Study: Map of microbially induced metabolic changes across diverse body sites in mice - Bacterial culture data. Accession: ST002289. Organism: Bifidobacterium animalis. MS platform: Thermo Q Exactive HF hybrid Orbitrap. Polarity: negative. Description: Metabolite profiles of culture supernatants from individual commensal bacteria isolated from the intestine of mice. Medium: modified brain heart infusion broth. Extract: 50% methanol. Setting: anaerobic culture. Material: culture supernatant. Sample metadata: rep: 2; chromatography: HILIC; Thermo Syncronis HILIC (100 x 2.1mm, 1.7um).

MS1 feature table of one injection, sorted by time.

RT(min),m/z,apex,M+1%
4.34,190.949,1.3e4,-
4.35,157.871,8.1e4,-
4.35,198.087,4.8e4,-
4.35,173.962,3.2e4,-
4.35,121.971,3.0e4,-
4.35,139.003,2.6e4,-
4.35,374.129,2.4e4,-
4.35,195.811,1.5e4,-
4.35,343.890,1.4e4,-
4.36,425.239,7.0e4,22
4.36,134.865,5.9e4,-
4.36,121.029,3.7e4,-
4.36,259.128,3.2e4,-
4.36,237.039,3.1e4,-
4.36,341.095,2.0e4,-
4.36,368.107,1.9e4,-
4.36,287.040,1.8e4,-
4.36,104.953,1.4e4,-
4.36,175.957,1.2e4,-
4.37,146.045,8.0e4,-
4.37,300.097,7.7e4,-
4.37,314.098,5.6e4,-
4.37,249.807,4.6e4,-
4.37,265.058,1.6e4,-
4.37,251.064,1.5e4,-
4.37,200.055,1.5e4,-
4.37,120.979,1.3e4,-
4.37,113.988,1.2e4,-
4.37,154.014,1.1e4,-
4.37,135.026,1.1e4,-
4.39,160.061,9.2e4,-
4.39,297.069,7.5e4,10
4.39,372.158,4.1e4,-
4.39,459.171,3.5e4,22
4.39,336.080,3.2e4,-
4.39,329.006,2.8e4,-
4.39,230.079,1.3e4,-
4.39,514.187,1.2e4,-
4.39,378.186,1.1e4,-
4.40,298.128,4.4e4,15
4.41,262.038,7.2e4,-
4.42,366.107,3.8e4,-
4.42,276.076,2.5e4,-
4.42,238.128,2.2e4,-
4.42,198.968,1.5e4,-
4.42,422.122,1.2e4,-
4.43,372.095,9.5e4,14
4.43,219.043,3.8e4,-
4.43,291.957,3.0e4,-
4.43,168.989,3.0e4,-
4.43,374.170,2.9e4,-
4.43,161.997,1.8e4,-
4.43,157.967,1.7e4,-
4.43,385.073,1.4e4,-
4.43,320.891,1.3e4,-
4.43,299.030,1.3e4,-
4.43,284.957,1.2e4,-
4.43,274.955,1.2e4,-
4.43,255.134,1.2e4,-
4.44,114.055,1.0e5,-
4.44,181.036,6.0e4,-
4.44,171.007,5.2e4,-
4.44,260.020,4.1e4,-
4.44,158.045,3.6e4,-
4.44,190.071,2.6e4,-
4.44,271.005,2.4e4,-
4.44,162.982,2.4e4,-
4.44,354.870,1.8e4,-
4.44,192.989,1.7e4,-
4.44,173.004,1.7e4,-
4.44,346.975,1.6e4,-
4.44,339.903,1.5e4,-
4.44,328.070,1.3e4,-
4.44,332.990,1.3e4,-
4.44,302.942,1.2e4,-
4.44,304.046,1.1e4,-
4.44,451.254,1.1e4,-
4.45,243.061,7.3e4,9
4.45,220.046,6.4e4,-
4.45,234.955,6.0e4,-
4.45,411.186,5.5e4,17
4.45,247.044,2.9e4,-
4.45,410.247,2.8e4,-
4.45,212.978,2.6e4,-
4.45,186.045,2.3e4,-
4.45,157.012,2.2e4,-
4.45,394.158,2.0e4,-
4.45,226.082,2.0e4,-
4.45,519.210,1.9e4,-
4.45,426.095,1.8e4,-
4.45,352.873,1.6e4,-
4.45,454.082,1.6e4,-
4.45,218.991,1.5e4,-
4.45,280.960,1.5e4,-
4.45,171.029,1.4e4,-
4.45,506.233,1.4e4,-
4.45,83.930,1.3e4,-
4.45,359.144,1.2e4,-
4.45,315.031,1.2e4,-
4.45,293.050,1.1e4,-
4.45,195.106,1.1e4,-
4.45,348.947,1.1e4,-
4.46,362.147,9.8e4,18
4.46,389.166,3.8e4,-
4.46,249.060,2.0e4,-
4.46,249.054,1.5e4,-
4.46,245.946,1.4e4,-
4.46,434.158,1.4e4,-
4.46,101.941,1.3e4,-
4.47,135.001,4.8e4,-
4.47,568.296,2.9e4,21
4.47,243.123,1.4e4,-
4.47,471.207,1.1e4,-
4.48,421.181,8.3e4,-
4.48,483.244,3.5e4,-
4.48,377.156,2.6e4,-
4.48,295.065,1.9e4,-
4.50,326.134,7.3e4,-
4.50,115.020,2.7e4,-
4.50,341.043,2.2e4,-
4.50,312.074,1.4e4,-
4.50,366.129,1.1e4,-
4.51,144.030,8.9e4,-
4.51,199.108,3.5e4,-
4.51,322.103,3.0e4,-
4.51,339.091,2.9e4,-
4.51,361.114,1.8e4,-
4.52,331.092,1.3e4,-
4.52,227.016,1.3e4,-
4.52,206.996,1.2e4,-
4.52,230.081,1.1e4,-
4.53,84.990,7.7e4,-
4.53,250.071,1.5e4,-
4.53,298.139,1.3e4,-
4.54,220.813,1.0e5,-
4.54,102.948,4.5e4,-
4.54,244.849,3.3e4,-
4.54,267.855,2.5e4,-
4.54,241.822,2.2e4,-
4.54,443.190,2.1e4,-
4.54,269.853,1.7e4,-
4.54,124.001,1.6e4,-
4.54,278.827,1.1e4,-
4.55,185.949,5.0e4,-
4.55,369.114,3.6e4,-
4.55,249.807,3.5e4,-
4.55,246.846,3.2e4,-
4.55,89.040,3.0e4,-
4.55,222.810,2.8e4,-
4.55,144.943,1.4e4,-
4.55,398.090,1.3e4,-
4.55,229.915,1.2e4,-
4.55,416.165,1.2e4,-
4.57,157.036,4.3e4,-
4.57,339.198,4.1e4,20
4.57,248.843,1.1e4,-
4.58,113.035,6.2e4,-
4.58,151.060,3.1e4,-
4.58,143.045,2.0e4,-
4.58,188.932,1.9e4,-
4.58,376.113,1.2e4,-
4.59,173.056,9.9e4,-
4.59,202.035,8.3e4,-
4.59,284.098,1.5e4,-
4.59,298.176,1.3e4,-
4.59,533.223,1.3e4,-
4.59,345.129,1.3e4,-
4.59,228.087,1.3e4,-
4.60,341.043,7.1e4,14
4.60,325.183,6.7e4,19
4.60,348.116,6.5e4,17
4.60,403.956,5.9e4,-
4.60,505.226,3.6e4,-
4.60,299.076,3.6e4,-
4.60,331.149,3.6e4,17
4.60,197.129,3.5e4,-
4.60,353.131,3.4e4,-
4.60,261.087,2.9e4,-
4.60,325.079,2.4e4,-
4.60,369.030,2.2e4,-
4.60,263.100,2.1e4,-
4.60,332.099,1.7e4,-
4.60,405.953,1.6e4,-
4.60,329.086,1.5e4,-
4.60,300.101,1.5e4,-
4.60,336.040,1.5e4,-
4.60,202.996,1.1e4,-
4.61,328.186,9.9e4,16
4.61,201.956,8.7e4,-
4.61,326.095,6.7e4,13
4.61,401.959,5.5e4,-
4.61,242.115,4.7e4,-
4.61,387.048,4.2e4,-
4.61,257.818,3.5e4,-
4.61,255.821,3.4e4,-
4.61,526.223,2.5e4,-
4.61,396.061,2.4e4,-
4.61,377.092,1.2e4,-
4.61,258.914,1.1e4,-
4.61,301.073,1.1e4,-
4.62,174.001,2.2e4,-
4.62,213.888,1.3e4,-
4.62,259.815,1.1e4,-
4.64,201.801,7.1e4,-
4.64,311.167,5.3e4,-
4.64,193.815,3.8e4,-
4.64,146.923,2.6e4,-
4.64,129.975,2.5e4,-
4.64,207.918,1.9e4,-
4.64,148.918,1.1e4,-
4.65,213.123,9.9e4,-
4.65,208.855,2.9e4,-
4.65,101.980,2.3e4,-
4.65,215.103,1.3e4,-
4.66,240.048,7.5e4,-
4.66,392.142,3.9e4,-
4.66,387.139,3.1e4,-
4.66,262.038,2.7e4,-
4.66,311.882,1.9e4,-
4.66,153.868,1.4e4,-
4.66,185.092,1.3e4,-
4.67,85.029,9.1e4,-
4.67,333.998,8.2e4,-
4.67,285.144,2.5e4,-
4.67,175.024,2.4e4,-
4.67,93.045,2.3e4,-
4.67,277.139,2.2e4,-
4.67,414.143,2.0e4,-
4.67,229.959,1.8e4,-
4.67,290.113,1.4e4,-
4.67,494.260,1.1e4,-
4.67,349.204,1.1e4,-
4.67,155.865,1.1e4,-
4.68,242.012,5.5e4,-
4.68,245.059,5.3e4,-
4.68,300.790,4.1e4,-
4.68,388.186,4.1e4,-
4.68,85.999,3.4e4,-
4.68,252.086,2.9e4,-
4.68,501.200,2.5e4,-
4.68,517.228,2.0e4,-
4.68,302.789,1.8e4,-
4.68,374.101,1.6e4,-
4.68,269.939,1.4e4,-
4.68,210.957,1.4e4,-
4.68,435.153,1.4e4,-
4.68,225.965,1.4e4,-
4.68,112.953,1.3e4,-
4.69,699.375,7.6e4,-
4.69,121.029,3.8e4,-
4.69,321.172,3.8e4,-
4.69,600.268,3.2e4,-
4.69,127.653,2.3e4,-
4.69,297.151,2.2e4,-
4.69,124.954,2.1e4,-
4.69,130.050,1.6e4,-
4.69,328.028,1.2e4,-
4.69,616.296,1.1e4,-
4.69,302.098,1.1e4,-
4.70,512.208,4.8e4,22
4.70,295.089,4.2e4,-
4.70,228.959,4.1e4,-
4.70,408.168,4.0e4,-
4.70,382.045,2.8e4,-
4.70,233.929,2.7e4,-
4.70,246.933,2.6e4,-
4.70,96.960,2.6e4,-
4.70,456.209,2.5e4,-
4.70,182.092,2.5e4,-
4.70,334.100,2.5e4,-
4.70,128.417,2.0e4,-
4.70,127.684,1.8e4,-
4.70,59.996,1.5e4,-
4.70,328.983,1.5e4,-
4.70,123.970,1.4e4,-
4.70,414.035,1.2e4,-
4.70,320.996,1.2e4,-
4.70,161.913,1.1e4,-
4.71,232.931,9.5e4,14
4.71,477.194,9.2e4,-
4.71,228.100,6.7e4,-
4.71,100.040,4.8e4,-
4.71,394.100,4.8e4,-
4.71,191.030,4.6e4,-
4.71,539.106,4.6e4,25
4.71,287.123,4.5e4,-
4.71,232.934,4.1e4,-
4.71,357.142,2.9e4,-
4.71,296.036,2.5e4,-
4.71,459.244,2.2e4,-
4.71,368.030,2.1e4,-
4.71,269.962,2.1e4,-
4.71,443.176,2.1e4,-
4.71,139.006,2.0e4,-
4.71,529.150,1.8e4,-
4.71,285.061,1.8e4,-
4.71,343.124,1.7e4,-
4.71,328.053,1.6e4,-
4.71,419.155,1.6e4,-
4.71,307.059,1.5e4,-
4.71,214.054,1.4e4,-
4.71,244.949,1.2e4,-
4.72,263.079,8.7e4,20
4.72,355.014,6.7e4,-
4.72,360.176,6.7e4,22
4.72,317.116,4.0e4,-
4.72,127.637,3.2e4,-
4.72,456.069,3.0e4,-
4.72,245.061,2.8e4,-
4.72,294.129,2.3e4,-
4.72,266.983,2.0e4,-
4.72,329.041,1.9e4,-
4.72,358.004,1.9e4,-
4.72,322.024,1.8e4,-
4.72,82.029,1.6e4,-
4.72,291.876,1.5e4,-
4.72,249.084,1.5e4,-
4.72,124.987,1.4e4,-
4.72,358.124,1.4e4,-
4.72,412.019,1.3e4,-
4.72,265.146,1.3e4,-
4.73,148.952,6.5e4,-
4.73,293.141,5.4e4,-
4.73,310.996,4.5e4,-
4.73,189.039,4.4e4,-
4.73,164.011,4.4e4,-
4.73,229.936,4.3e4,-
4.73,375.129,3.9e4,-
4.73,201.039,3.5e4,-
4.73,61.979,3.2e4,-
4.73,700.378,3.0e4,-
4.73,128.434,3.0e4,-
4.73,61.997,3.0e4,-
4.73,127.648,2.8e4,-
4.73,441.041,2.6e4,-
4.73,128.423,2.6e4,-
4.73,156.029,1.8e4,-
4.73,182.009,1.5e4,-
4.73,420.142,1.5e4,-
4.73,313.083,1.4e4,-
4.73,98.949,1.4e4,-
4.73,401.166,1.3e4,-
4.73,157.930,1.3e4,-
4.74,472.268,5.9e4,-
4.74,128.044,5.3e4,-
4.74,600.307,4.6e4,30
4.74,265.110,4.2e4,-
4.74,246.087,3.5e4,-
4.74,276.076,3.5e4,-
4.74,442.038,3.1e4,-
4.74,318.998,3.1e4,-
4.74,505.192,2.4e4,-
4.74,124.991,2.3e4,-
4.74,225.965,2.0e4,-
4.74,169.958,1.7e4,-
4.74,166.022,1.5e4,-
4.74,442.171,1.5e4,-
4.74,351.999,1.5e4,-
4.74,82.954,1.4e4,-
4.74,444.033,1.3e4,-
4.74,171.077,1.2e4,-
4.74,591.061,1.1e4,-
4.74,154.998,1.1e4,-
4.75,246.058,1.1e5,-
4.75,406.123,8.3e4,-
4.75,260.112,4.7e4,-
4.75,312.996,3.9e4,-
4.75,188.941,2.7e4,-
4.75,390.868,2.6e4,-
4.75,411.223,2.4e4,-
4.75,227.066,2.3e4,-
4.75,249.054,2.2e4,-
4.75,174.040,2.1e4,-
4.75,340.077,1.7e4,-
4.75,128.387,1.6e4,-
4.75,358.079,1.6e4,-
4.75,218.066,1.4e4,-
4.75,214.127,1.3e4,-
4.75,446.056,1.2e4,-
4.75,462.019,1.1e4,-
4.76,273.964,7.6e4,-
4.76,128.063,7.2e4,-
4.76,128.025,4.9e4,-
4.76,430.082,4.5e4,-
4.76,373.991,4.0e4,-
4.76,346.972,3.1e4,-
4.76,651.327,2.9e4,-
4.76,213.033,2.4e4,-
4.76,214.015,2.1e4,-
4.76,136.862,2.1e4,-
4.76,166.008,1.9e4,-
4.76,455.249,1.8e4,-
4.76,359.001,1.8e4,-
4.76,336.949,1.7e4,-
4.76,127.684,1.5e4,-
4.76,278.075,1.5e4,-
4.76,335.001,1.5e4,-
4.76,199.108,1.5e4,-
4.76,258.073,1.4e4,-
4.76,269.965,1.4e4,-
